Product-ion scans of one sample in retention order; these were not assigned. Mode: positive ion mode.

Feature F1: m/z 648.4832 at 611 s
          m/z intensidade %
---------------------------
     364.3569           100
     286.1433            46
     365.3601            37
     378.2265            32
     362.3400            29
     322.1635            21
     304.1511            17
     245.1146            16
     406.2219            12
     434.2913            12

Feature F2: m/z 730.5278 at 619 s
          m/z intensidade %
---------------------------
     730.5217           100
     391.2820            85
     308.2956            68
     239.0943            54
     475.2811            42
     392.2808            40
     309.2975            31
     294.1335            23
     448.2308            22
     728.4967            15

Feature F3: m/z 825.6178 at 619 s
          m/z intensidade %
---------------------------
     334.1649           100
     352.1759            78
     288.1570            19
     335.1701            19
     306.1698            17
     353.1781            17
     316.1547            15
     270.1509             9
     332.1470             6
     350.1573             6

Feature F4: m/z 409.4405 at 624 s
          m/z intensidade %
---------------------------
     368.3865           100
     203.1783            80
     257.2223            65
     271.2381            58
     217.1932            54
     191.1773            47
     215.1781            45
     189.1615            41
     229.1982            39
     201.1572            36

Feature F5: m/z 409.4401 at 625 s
          m/z intensidade %
---------------------------
     229.1913           100
     189.1604            58
     217.1960            52
     203.1786            49
     215.1750            38
     187.1477            38
     191.1822            34
     369.3889            29
     227.1811            27
     175.1538            25

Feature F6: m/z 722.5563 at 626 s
          m/z intensidade %
---------------------------
     308.1488           100
     251.0903            68
     262.1472            46
     290.1389            44
     280.1575            39
     719.5245            36
     244.1333            31
     453.2158            25
     309.1559            22
     579.3635            18

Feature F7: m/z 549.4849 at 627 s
          m/z intensidade %
---------------------------
     549.4879           100
     547.4697            13
     546.4914            10
     547.4340             6
     513.4474             5
     191.1738             5
     499.5264             4
     197.0161             4
     514.4163             4
     543.8860             4

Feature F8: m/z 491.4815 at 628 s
          m/z intensidade %
---------------------------
     381.2595           100
     269.1389            28
     382.2688            12
     489.4769            12
     444.8148            11
     390.3577            10
     448.0626             9
     263.0775             9
     303.2948             9
     325.8102             9

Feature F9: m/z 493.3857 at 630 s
          m/z intensidade %
---------------------------
     381.2603           100
     493.3842            63
     269.1367            22
     382.2652            20
     270.1409             5

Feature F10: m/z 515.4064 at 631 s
          m/z intensidade %
---------------------------
     483.3792           100
     515.4076            99
     484.3874            33
     485.3870             4
     513.4089             4

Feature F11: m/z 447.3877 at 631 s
          m/z intensidade %
---------------------------
     393.3531           100
     411.3597            22
     199.1435            16
     227.1795            15
     299.2683            13
     296.2486            13
     177.0910            13
     327.2957            13
     211.1489            12
     383.3592            11

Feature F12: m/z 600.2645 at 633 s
          m/z intensidade %
---------------------------
     600.2602           100
     591.2581            96
     531.2356            54
     598.5117            27
     532.2418            21
     559.2400            21
     592.2610            21
     593.2682            19
     597.4964            14
     311.3129            13

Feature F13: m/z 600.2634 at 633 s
          m/z intensidade %
---------------------------
     600.2619           100
     591.2589            98
     597.5080            46
     592.2704            45
     531.2397            45
     559.2387            37
     312.3151            26
     568.4982            21
     311.3160            20
     549.2620            19

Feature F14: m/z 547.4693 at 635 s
          m/z intensidade %
---------------------------
     547.4750           100
     545.4591            55
     545.5510            19
     282.2821            19
     530.4874            13
     263.1624            12
     263.2122            12
     276.2774            12
     544.4713            12
     442.9873            11

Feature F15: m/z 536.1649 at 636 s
          m/z intensidade %
---------------------------
     299.0610           100
     300.0631            26
     282.2800            25
     344.9753            22
     281.0517            21
     301.0577            16
     415.0373            16
     359.0246            12
     221.0839            10
     282.0503             8

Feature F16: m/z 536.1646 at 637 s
          m/z intensidade %
---------------------------
     299.0617           100
     281.0507            65
     326.9639            43
     282.0574            39
     534.5056            34
     300.0635            33
     344.9782            32
     282.2776            30
     415.0354            26
     285.0247            22

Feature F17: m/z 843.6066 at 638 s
          m/z intensidade %
---------------------------
     843.6070           100
     783.5809            32
     593.2825            16
     533.2486            16
     762.6069            14
     784.5917            13
     841.5818             9
     294.2177             9
     337.0855             9
     594.2763             8

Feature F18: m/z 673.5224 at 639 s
          m/z intensidade %
---------------------------
     177.0879           100
     337.2357            97
     265.1763            67
     193.1190            61
     497.3759            28
     425.3221            23
     338.2391            19
     353.2664            16
     249.1432            11
     498.3737             7

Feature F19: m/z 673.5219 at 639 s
          m/z intensidade %
---------------------------
     177.0876           100
     337.2354            74
     265.1763            51
     193.1182            32
     425.3209            20
     497.3753            16
     338.2384            14
     178.0892            11
     498.3867            10
     671.4997             8

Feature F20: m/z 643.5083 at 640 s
          m/z intensidade %
---------------------------
     337.2339           100
     365.1965            80
     177.0888            69
     193.1203            68
     497.3783            34
     338.2386            23
     498.3851            13
     366.2022            11
     353.2604             9
     194.1248             9

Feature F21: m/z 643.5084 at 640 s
          m/z intensidade %
---------------------------
     337.2348           100
     177.0891            90
     193.1211            89
     365.1918            63
     497.3818            41
     338.2396            27
     498.3831            26
     194.1235            26
     366.1983            21
     362.3489            17

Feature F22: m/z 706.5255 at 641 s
          m/z intensidade %
---------------------------
     706.5240           100
     594.3972            30
     426.2941            16
     482.2760            13
     438.2751            13
     595.4025            11
     675.5532            11
     436.2773            10
     390.1910             8
     318.2073             8

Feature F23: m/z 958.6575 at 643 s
          m/z intensidade %
---------------------------
     958.6558           100
     956.6392            14
     407.1907            13
     406.1862            10
     898.6272             6
     462.2492             5
     955.6939             4
     899.6395             4
     378.1862             4
     389.1811             3

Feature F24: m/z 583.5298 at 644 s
          m/z intensidade %
---------------------------
     474.3133           100
     418.2491            28
     530.3754            27
     475.3151            19
     362.1939            15
     531.3823             6
     231.1610             5
     529.5105             4
     250.0637             4
     419.2650             3

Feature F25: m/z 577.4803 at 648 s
          m/z intensidade %
---------------------------
     577.4806           100
     575.5217             6
     189.1576             5
     207.1002             4
     575.4535             4
     291.0217             4
     413.2343             4
     545.5515             3
     205.1992             3
     253.1971             3

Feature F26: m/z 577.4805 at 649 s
          m/z intensidade %
---------------------------
     577.4789           100
     575.5215            11
     574.5335             5
     240.0122             4
     575.4587             4
     191.1045             4
     345.3496             4
     517.4572             3
     215.1778             3
     575.3810             3

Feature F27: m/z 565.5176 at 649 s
          m/z intensidade %
---------------------------
     565.5147           100
     310.3112            18
     563.5062            18
     282.2824            11
     562.5359            11
     194.1585             8
     548.5197             7
     264.2695             7
     198.1832             5
     287.1124             5

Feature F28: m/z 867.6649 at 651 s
          m/z intensidade %
---------------------------
     362.1591           100
     380.1705            66
     436.2346            24
     290.1732            21
     360.1401            18
     363.1647            16
     864.6553            15
     334.1631            15
     865.6635            13
     381.1813            13

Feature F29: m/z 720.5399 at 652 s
          m/z intensidade %
---------------------------
     720.5387           100
     608.4174            58
     496.2936            40
     609.4178            16
     548.3921            13
     324.1449             8
     436.2703             6
     278.1457             6
     390.2706             6
     566.4058             6

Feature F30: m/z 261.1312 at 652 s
          m/z intensidade %
---------------------------
     261.1295           100
     244.1204             9
     217.8812             5

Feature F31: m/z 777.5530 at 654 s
          m/z intensidade %
---------------------------
     777.5530           100
     775.5347            47
     693.9907            46
     184.0733            34
     775.6102            22
     717.5342            13
     511.3574            13
     715.5094            12
     267.0832            11
     285.0921             9

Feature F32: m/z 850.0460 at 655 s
          m/z intensidade %
---------------------------
     807.9974           100
     809.0093            24
     362.1597            21
     242.2836             5
     380.1881             5
     299.0627             4
     707.5214             4
     398.1791             4
     381.1931             4
     217.1117             4

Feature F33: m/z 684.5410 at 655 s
          m/z intensidade %
---------------------------
     239.0555           100
     221.0430            32
     295.1194            27
     240.0575            19
     257.0667            13
     222.0427             9
     398.3919             9
     223.0558             8
     277.2186             7
     193.0512             7

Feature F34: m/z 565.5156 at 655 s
          m/z intensidade %
---------------------------
     565.5151           100
     563.5108            27
     310.3107            22
     562.5321            14
     289.1792            12
     533.4926             8
     462.4906             8
     363.3681             7
     386.1951             7
     188.9328             7

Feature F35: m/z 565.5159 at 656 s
          m/z intensidade %
---------------------------
     565.5185           100
     563.4952            30
     562.5272            13
     310.3124             8
     299.2982             5
     282.2749             5
     520.3997             5
     532.4062             4
     309.3257             4
     205.0847             4

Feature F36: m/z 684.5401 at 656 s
          m/z intensidade %
---------------------------
     239.0545           100
     221.0451            25
     295.1215            14
     240.0564            12
     257.0651            10
     193.0476             8
     195.0605             5
     211.0581             5
     494.4474             5
     223.0655             4

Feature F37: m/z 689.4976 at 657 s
          m/z intensidade %
---------------------------
     689.4960           100
     577.3713            19
     223.0590             6
     465.2425             5
     578.3737             5
     239.0564             4
     221.0450             3
     467.2734             3
     687.5804             3
     241.0640             2

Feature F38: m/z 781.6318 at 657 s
          m/z intensidade %
---------------------------
     336.1449           100
     184.0740            92
     290.1379            62
     246.1486            45
     337.1479            31
     244.1312            30
     318.1320            28
     316.1148            24
     334.1254            24
     693.9899            22

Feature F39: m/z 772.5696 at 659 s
          m/z intensidade %
---------------------------
     772.5732           100
     335.2153            25
     391.2814            24
     519.3673            10
     322.1252             9
     336.2186             9
     660.4374             8
     222.1575             7
     575.4219             7
     323.1292             6

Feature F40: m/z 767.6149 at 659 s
          m/z intensidade %
---------------------------
     278.1391           100
     322.1302            74
     250.1456            38
     304.1187            29
     276.1241            25
     425.2762            21
     765.6021            15
     294.1336            15
     334.2067            14
     290.1323            13

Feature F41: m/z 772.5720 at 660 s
          m/z intensidade %
---------------------------
     772.5717           100
     335.2198            31
     391.2822            12
     279.1545             8
     519.3831             7
     693.9952             6
     424.2615             6
     754.7807             6
     425.2747             6
     656.9122             6

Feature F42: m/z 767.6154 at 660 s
          m/z intensidade %
---------------------------
     278.1411           100
     322.1296            78
     276.1215            33
     424.2699            29
     294.1385            27
     247.1482            26
     336.1461            24
     312.1458            22
     250.1434            20
     765.5964            20

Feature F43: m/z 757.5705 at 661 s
          m/z intensidade %
---------------------------
     757.5714           100
     755.5199            16
     645.4500            11
     646.4520             7
     711.9534             5
     755.6701             5
     755.6047             5
     195.0019             4
     308.2927             4
     754.5688             3

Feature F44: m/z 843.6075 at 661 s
          m/z intensidade %
---------------------------
     843.6104           100
     784.6007            16
     783.5808            14
     840.6501            11
     731.4970            10
     692.5218            10
     761.6117             9
     693.5151             8
     762.6304             7
     841.6270             7

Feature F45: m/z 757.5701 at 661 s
          m/z intensidade %
---------------------------
     757.5697           100
     755.4996            11
     645.4398            10
     308.2972             6
     646.4377             6
     475.2881             4
     515.3898             3
     646.4847             2
     362.3470             2
     340.1685             2

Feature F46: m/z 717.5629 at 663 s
          m/z intensidade %
---------------------------
     717.5615           100
     715.5376             9
     714.6168             7
     549.5173             7
     307.2239             6
     428.3343             6
     223.0552             6
     373.2303             5
     177.0930             5
     223.0995             5

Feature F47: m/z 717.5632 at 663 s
          m/z intensidade %
---------------------------
     717.5638           100
     715.5408            12
     463.4189            11
     409.2051            10
     496.2935            10
     548.4009            10
     266.1448             9
     451.0833             9
     343.2625             9
     460.4608             9

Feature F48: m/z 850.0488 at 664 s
          m/z intensidade %
---------------------------
     808.0007           100
     847.6631            13
     809.0024            10
     810.0114             7
     597.4828             5
     189.1694             4
     541.4075             4
     847.4934             4
     333.2614             4
     847.5917             4

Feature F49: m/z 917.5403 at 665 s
          m/z intensidade %
---------------------------
     589.2458           100
     675.2861            36
     590.2524            35
     529.2241            24
     676.2770            20
     917.5464            13
     591.2510            12
     623.2390            11
     593.2775            10
     607.2526            10

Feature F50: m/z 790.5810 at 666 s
          m/z intensidade %
---------------------------
     790.5767           100
     733.5380            12
     786.5876             9
     787.5881             7
     678.4409             7
     788.0817             5
     351.1646             5
     593.3627             5
     603.5453             5
     788.5331             5

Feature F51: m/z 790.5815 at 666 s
          m/z intensidade %
---------------------------
     790.5772           100
     787.5831             9
     678.4467             8
     788.5098             6
     786.5677             5
     679.4648             5
     788.5879             4
     733.5327             4
     531.3801             4
     788.6429             4

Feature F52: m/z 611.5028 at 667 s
          m/z intensidade %
---------------------------
     333.2032           100
     334.2022            32
     611.5031            20
     609.3072            15
     609.5015            12
     221.0626            11
     265.1883            11
     197.0675            10
     333.2930             9
     421.3996             9

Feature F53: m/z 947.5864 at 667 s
          m/z intensidade %
---------------------------
     947.5858           100
     669.2901            53
     609.2694            23
     489.2968            21
     670.2778            18
     661.2913            18
     562.3486            16
     945.7318            15
     675.4879            14
     369.2301            13

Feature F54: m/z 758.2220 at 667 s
          m/z intensidade %
---------------------------
     299.0620           100
     359.0274            62
     281.0493            59
     415.0382            58
     355.0681            46
     239.0957            43
     300.0617            30
     341.0215            28
     416.0320            25
     225.0447            23

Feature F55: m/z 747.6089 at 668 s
          m/z intensidade %
---------------------------
     747.6080           100
     745.5880            22
     745.5559            20
     744.5748            18
     733.5280            15
     195.0064             6
     563.3264             6
     282.1466             6
     225.0868             6
     511.3879             5

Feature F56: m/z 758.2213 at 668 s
          m/z intensidade %
---------------------------
     299.0612           100
     359.0283            52
     415.0370            38
     355.0699            35
     239.0954            27
     341.0192            25
     281.0513            25
     300.0615            24
     225.0442            21
     429.0887            19

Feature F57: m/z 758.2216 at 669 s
          m/z intensidade %
---------------------------
     299.0611           100
     359.0273            59
     415.0377            40
     281.0506            35
     300.0628            32
     355.0683            30
     341.0179            25
     239.0944            24
     225.0445            22
     429.0882            21

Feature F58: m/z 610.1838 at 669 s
          m/z intensidade %
---------------------------
     355.0695           100
     299.0609            42
     239.0950            39
     356.0718            34
     285.0084            33
     418.9935            24
     357.0711            23
     400.9842            18
     266.9995            18
     281.0507            14

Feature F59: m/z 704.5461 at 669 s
          m/z intensidade %
---------------------------
     322.1649           100
     286.1450            81
     434.2900            77
     304.1543            72
     639.4988            43
     350.1621            42
     462.2863            38
     276.1542            30
     704.5413            28
     463.2862            23

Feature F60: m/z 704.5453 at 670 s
          m/z intensidade %
---------------------------
     434.2913           100
     304.1543            88
     322.1656            88
     286.1450            71
     704.5410            49
     350.1602            46
     462.2838            45
     435.2972            28
     190.1236            27
     305.1552            22

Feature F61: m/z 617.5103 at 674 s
          m/z intensidade %
---------------------------
     617.5123           100
     487.4411            11
     233.1552            11
     615.5533             9
     255.2398             9
     389.4114             9
     615.4369             8
     332.2972             8
     364.3762             8
     540.2411             8

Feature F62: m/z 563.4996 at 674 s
          m/z intensidade %
---------------------------
     563.5013           100
     282.2839            24
     387.3963            21
     227.1265            18
     561.3168            15
     561.5050            14
     561.3685            13
     215.1791            13
     207.0384            12
     225.1629            11

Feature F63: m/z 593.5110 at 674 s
          m/z intensidade %
---------------------------
     593.5093           100
     591.5532            13
     591.4926             9
     590.5609             5
     533.2536             4
     298.1046             3
     249.2563             3
     590.5238             2
     357.3076             2
     310.3095             2

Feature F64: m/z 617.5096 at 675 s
          m/z intensidade %
---------------------------
     617.5123           100
     615.4974            17
     560.4726             8
     615.5526             8
     375.2069             7
     225.1954             7
     505.3457             7
     603.4112             6
     213.0164             6
     545.2531             6

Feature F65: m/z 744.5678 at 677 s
          m/z intensidade %
---------------------------
     744.5695           100
     741.5142            31
     195.0036            26
     487.4635            26
     742.5463            22
     505.4648            22
     742.4985            20
     289.1216            18
     237.0892            16
     506.4585            16

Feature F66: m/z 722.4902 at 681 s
          m/z intensidade %
---------------------------
     551.3276           100
     495.2667            69
     607.3917            67
     552.3325            32
     608.3885            27
     685.4286            25
     663.4545            23
     496.2665            17
     609.3997            12
     439.1996            10

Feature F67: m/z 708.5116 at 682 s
          m/z intensidade %
---------------------------
     551.3262           100
     495.2638            91
     607.3906            89
     552.3356            75
     663.4545            64
     608.3936            51
     496.2668            33
     687.4456            14
     609.4111            11
     664.4647            11

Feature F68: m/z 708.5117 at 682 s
          m/z intensidade %
---------------------------
     551.3238           100
     607.3893            44
     552.3271            34
     495.2721            30
     608.3942            24
     496.2650            18
     664.4571            13
     663.4459            12
     609.3892             9
     665.4539             8

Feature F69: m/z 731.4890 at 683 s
          m/z intensidade %
---------------------------
     687.4398           100
     686.4371            48
     552.3280            33
     607.3962            27
     551.3348            26
     591.3541            20
     593.6056            19
     688.4342            17
     285.1526            15
     285.1129            15

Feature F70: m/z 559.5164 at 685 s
          m/z intensidade %
---------------------------
     559.5128           100
     489.4633            21
     184.0723            12
     490.4655            10
     264.1401             9
     528.5002             8
     557.5387             6
     456.1359             4
     537.2799             4

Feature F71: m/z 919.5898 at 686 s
          m/z intensidade %
---------------------------
     919.5960           100
     641.2969            56
     642.2993            25
     917.6166            24
     640.3012            22
     581.2766            18
     902.5391            11
     537.2380            10
     901.5527             9
     622.2905             8

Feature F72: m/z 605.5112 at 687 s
          m/z intensidade %
---------------------------
     605.5059           100
     603.4932            84
     603.5533            21
     289.1285            15
     310.3203            14
     547.2780            12
     603.6942            12
     195.1328            11
     472.2180            11
     293.2072             9

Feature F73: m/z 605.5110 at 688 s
          m/z intensidade %
---------------------------
     605.5171           100
     603.4961            46
     603.5532            28
     205.1070            11
     313.2871            10
     419.3971             9
     167.9902             8
     471.4313             8
     531.1536             8
     483.3054             7

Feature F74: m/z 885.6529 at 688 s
          m/z intensidade %
---------------------------
     885.6510           100
     593.2766            19
     609.2377             9
     608.2767             9
     871.5225             9
     882.6731             8
     594.2791             8
     197.1107             7
     610.2375             7
     549.2424             7

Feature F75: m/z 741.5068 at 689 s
          m/z intensidade %
---------------------------
     741.5049           100
     599.5032             6
     473.4147             5
     317.1716             5
     277.1416             4
     223.1305             4
     551.5117             4
     462.3336             4
     463.3530             4
     665.1274             4

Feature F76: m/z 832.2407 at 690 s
          m/z intensidade %
---------------------------
     355.0699           100
     299.0636            73
     239.0938            41
     281.0489            41
     415.0375            38
     285.0067            17
     341.0223            16
     356.0713            16
     357.0738            15
     221.0814            15

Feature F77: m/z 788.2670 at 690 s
          m/z intensidade %
---------------------------
     237.0799           100
     238.0763            28
     362.3394            20
     239.0756             9
     299.0615             8
     529.3380             7
     786.6013             6
     786.0118             6
     363.3440             6
     784.5710             5

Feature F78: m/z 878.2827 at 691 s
          m/z intensidade %
---------------------------
     237.0798           100
     238.0799            16
     239.0794            13
     311.0974            12
     223.0673            10
     282.0517             5
     299.0632             5
     225.0429             5
     301.0523             3
     312.0967             3

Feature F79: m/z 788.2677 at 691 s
          m/z intensidade %
---------------------------
     237.0793           100
     238.0781            15
     786.6353             9
     362.3441             8
     785.5970             7
     311.1042             6
     786.0113             5
     239.1144             4
     584.5001             4
     659.5630             4

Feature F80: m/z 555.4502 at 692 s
          m/z intensidade %
---------------------------
     555.4537           100
     509.4279             5
     553.4255             3
     552.4572             2
     537.5523             2
     391.4065             2
     497.4508             2
     172.8992             2
     449.2977             2
     453.2853             2

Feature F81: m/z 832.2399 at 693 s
          m/z intensidade %
---------------------------
     355.0703           100
     239.0953            43
     299.0607            39
     356.0689            38
     415.0371            28
     225.0421            26
     300.0630            19
     359.0314            18
     360.0304            15
     281.0516            14

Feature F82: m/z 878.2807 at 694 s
          m/z intensidade %
---------------------------
     237.0793           100
     238.0788            23
     311.0963            13
     239.0777            11
     312.1015             4
     355.0663             3

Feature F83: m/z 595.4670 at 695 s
          m/z intensidade %
---------------------------
     317.1691           100
     318.1811            42
     310.3066            25
     593.2734            20
     592.5910            15
     592.4668            14
     595.4606            11
     371.2949            10
     538.5425             8
     328.3434             8

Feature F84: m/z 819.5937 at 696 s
          m/z intensidade %
---------------------------
     819.5953           100
     817.5726            27
     816.6307             5
     661.9438             5
     815.6353             4
     239.1226             4
     708.4703             4
     184.0904             4
     816.6735             3
     817.7363             3

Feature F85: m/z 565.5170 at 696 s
          m/z intensidade %
---------------------------
     565.5130           100
     282.2809             9
     562.5373             7
     563.5545             6
     563.3464             6
     563.5147             6
     533.4886             5
     265.2674             4
     288.2198             4
     310.3141             3

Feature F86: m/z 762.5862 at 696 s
          m/z intensidade %
---------------------------
     762.5865           100
     650.4630            30
     606.4714            23
     607.4786            18
     694.5988            10
     359.0299             9
     603.5261             8
     695.6027             8
     651.4608             8
     356.0665             7

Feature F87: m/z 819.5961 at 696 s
          m/z intensidade %
---------------------------
     819.5973           100
     817.5816            27
     554.0302             4
     707.4692             4
     279.1533             3
     204.9870             3
     603.5298             3
     708.4684             3
     269.0983             3
     519.3533             3

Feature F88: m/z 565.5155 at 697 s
          m/z intensidade %
---------------------------
     565.5138           100
     264.2680             8
     562.5292             4
     563.5387             4
     308.2951             3
     310.3080             3
     239.1833             2
     209.2027             2
     562.3203             2
     563.3793             2

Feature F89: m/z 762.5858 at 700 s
          m/z intensidade %
---------------------------
     762.5853           100
     650.4675            22
     606.4691            20
     494.3484            14
     651.4738            14
     538.3525             8
     492.3311             8
     622.4988             7
     290.2232             7
     206.1311             6

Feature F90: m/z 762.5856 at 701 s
          m/z intensidade %
---------------------------
     762.5874           100
     651.4652            21
     606.4691            15
     650.4658            13
     492.3326            13
     494.3443            10
     604.4470             7
     539.3378             6
     652.4681             5
     380.2058             5

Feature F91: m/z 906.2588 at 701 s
          m/z intensidade %
---------------------------
     355.0674           100
     870.5603            62
     429.0872            51
     903.5620            51
     904.5518            48
     885.5530            46
     902.5523            38
     299.0647            38
     415.0341            35
     356.0736            34

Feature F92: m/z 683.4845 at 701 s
          m/z intensidade %
---------------------------
     615.4962           100
     616.5151            35
     551.3272            18
     359.2552            13
     608.3822            11
     404.3521             9
     225.0937             9
     197.1212             9
     545.3546             9
     599.9624             8

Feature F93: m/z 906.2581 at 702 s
          m/z intensidade %
---------------------------
     355.0684           100
     359.0297            53
     885.5558            51
     356.0699            48
     904.5741            47
     225.0413            46
     299.0623            45
     239.0952            45
     429.0957            43
     903.5667            37

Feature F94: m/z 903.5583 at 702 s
          m/z intensidade %
---------------------------
     901.5470           100
     903.5527            57
     355.0718            51
     299.0631            49
     883.5253            39
     591.2661            38
     869.5499            33
     885.5469            32
     429.0872            31
     623.2535            30

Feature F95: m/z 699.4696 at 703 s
          m/z intensidade %
---------------------------
     641.5074           100
     642.5136            65
     680.6116            34
     679.6152            33
     601.5001            24
     696.5833            20
     643.5737            18
     329.2186            17
     696.5245            17
     257.1509            16

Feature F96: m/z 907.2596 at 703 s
          m/z intensidade %
---------------------------
     355.0673           100
     359.0282            79
     903.5615            76
     356.0711            76
     357.0679            74
     591.2704            66
     430.0898            57
     429.0837            44
     239.0906            40
     415.0407            38

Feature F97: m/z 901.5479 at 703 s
          m/z intensidade %
---------------------------
     901.5428           100
     623.2549            99
     624.2531            98
     885.5534            74
     591.2533            72
     606.2800            60
     883.5465            57
     886.5430            49
     897.7446            49
     884.5350            46

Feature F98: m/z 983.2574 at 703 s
          m/z intensidade %
---------------------------
     355.0682           100
     299.0616            59
     359.0294            52
     371.0976            47
     356.0675            41
     372.1003            39
     341.0196            34
     429.0931            28
     357.0722            23
     281.0521            23

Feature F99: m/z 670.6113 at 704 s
          m/z intensidade %
---------------------------
     670.6125           100
     386.3432            34
     355.2524            15
     606.5502            15
     668.5379            14
     387.3396            14
     388.3412            11
     667.5964            11
     542.3367            10
     385.3246            10

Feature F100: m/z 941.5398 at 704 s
          m/z intensidade %
---------------------------
     699.2739           100
     700.2870            59
     937.6435            29
     701.2896            27
     613.2418            26
     615.2461            24
     938.6633            22
     812.6516            20
     608.2866            19
     673.2511            19

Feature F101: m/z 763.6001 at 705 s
          m/z intensidade %
---------------------------
     763.5994           100
     731.5764            56
     650.4599            24
     732.5767            24
     651.4648            21
     606.4606             8
     733.5863             8
     652.4810             7
     761.5866             7
     464.2522             5

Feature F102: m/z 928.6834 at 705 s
          m/z intensidade %
---------------------------
     928.6891           100
     925.5460            31
     926.5488            21
     926.6666            21
     355.0699            11
     628.2776             9
     542.2293             9
     356.0665             9
     543.2368             7
     925.7552             7

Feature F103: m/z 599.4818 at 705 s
          m/z intensidade %
---------------------------
     599.4804           100
     192.1441             7
     531.4416             6
     566.3733             5
     377.3410             5
     597.5704             5
     597.5054             4
     546.4687             4
     596.5231             4
     250.9668             4

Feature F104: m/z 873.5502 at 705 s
          m/z intensidade %
---------------------------
     873.5523           100
     311.2929             8
     870.6709             7
     187.1460             7
     593.2895             6
     195.0717             6
     767.5960             6
     466.2933             5
     704.6130             5
     225.0898             4

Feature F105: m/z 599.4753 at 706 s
          m/z intensidade %
---------------------------
     599.4805           100
     597.4979            12
     341.2823             8
     597.3821             6
     434.3952             6
     584.4198             5
     283.2584             5
     596.5666             5
     567.4797             5
     520.4433             4

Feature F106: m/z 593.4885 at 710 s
          m/z intensidade %
---------------------------
     315.1927           100
     316.1998            15
     591.5441            13
     590.5719             9
     309.3287             9
     310.3091             8
     337.2519             7
     544.5940             7
     263.0247             7
     317.3279             6

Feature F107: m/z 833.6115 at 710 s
          m/z intensidade %
---------------------------
     833.6075           100
     285.0936            20
     831.6100            14
     267.0826            10
     773.5920             9
     774.5897             8
     721.4891             4
     775.6334             4
     355.0715             3
     202.0488             3

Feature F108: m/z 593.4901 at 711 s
          m/z intensidade %
---------------------------
     315.1957           100
     591.5295            11
     590.5679            11
     410.3720            10
     182.1559             9
     211.1358             9
     300.2988             8
     591.2524             8
     590.5224             8
     316.1958             7

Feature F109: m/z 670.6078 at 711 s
          m/z intensidade %
---------------------------
     670.6049           100
     386.3380            41
     387.3409            22
     357.1970             8
     603.5328             7
     485.3744             7
     417.3311             6
     393.2410             6
     629.5587             5
     345.0670             5

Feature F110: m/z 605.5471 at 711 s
          m/z intensidade %
---------------------------
     605.5480           100
     603.5400            22
     491.4873            13
     310.3122            12
     340.1110            12
     487.4387            12
     461.2409            11
     402.0670            11
     603.5055            11
     304.0277            10

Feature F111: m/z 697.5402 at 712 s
          m/z intensidade %
---------------------------
     317.1741           100
     239.1196            29
     392.3924            21
     517.4148            16
     595.4622            14
     196.1216            13
     263.2429            12
     472.2912            12
     325.2227            11
     517.4775            10

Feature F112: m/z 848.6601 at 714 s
          m/z intensidade %
---------------------------
     848.6535           100
     807.9930            27
     845.6227             9
     809.0029             9
     173.1324             5
     844.5904             5
     228.1261             5
     585.0119             5
     182.1514             4
     355.2504             4

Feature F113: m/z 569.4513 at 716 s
          m/z intensidade %
---------------------------
     569.4553           100
     567.5664            10
     566.5596            10
     549.5779             6
     523.4631             6
     281.3141             5
     208.9958             5
     566.5034             5
     462.4716             5
     506.2352             5

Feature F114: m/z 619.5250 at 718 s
          m/z intensidade %
---------------------------
     616.5714           100
     617.5062            77
     617.5986            76
     583.4628            73
     617.3928            66
     283.2830            62
     616.5204            61
     617.5608            59
     364.3540            52
     559.5353            49

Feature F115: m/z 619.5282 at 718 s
          m/z intensidade %
---------------------------
     619.5227           100
     617.5963            44
     616.5826            27
     169.9839            15
     617.4954            14
     603.3505            13
     384.3432            12
     583.4691            12
     452.3978            12
     486.8576            12

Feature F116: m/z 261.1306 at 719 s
          m/z intensidade %
---------------------------
     261.1321           100
     184.0961            12
     193.8753            10

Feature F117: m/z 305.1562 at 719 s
          m/z intensidade %
---------------------------
     305.1573           100
     303.1409            10
     257.8807             9
     263.1371             8
     253.9119             6
     235.8939             4

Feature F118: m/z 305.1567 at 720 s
          m/z intensidade %
---------------------------
     305.1579           100
     194.8710            10
     250.1270             9
     303.1337             8
     258.8757             7

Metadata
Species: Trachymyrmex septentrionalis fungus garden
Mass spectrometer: maXis
Study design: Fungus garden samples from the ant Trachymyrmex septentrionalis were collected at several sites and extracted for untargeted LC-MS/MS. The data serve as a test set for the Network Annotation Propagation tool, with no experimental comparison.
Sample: method: C18 reversed phase, ESI, maXis Q-TOF; material: fungus garden; extract: dichloromethane/methanol
Data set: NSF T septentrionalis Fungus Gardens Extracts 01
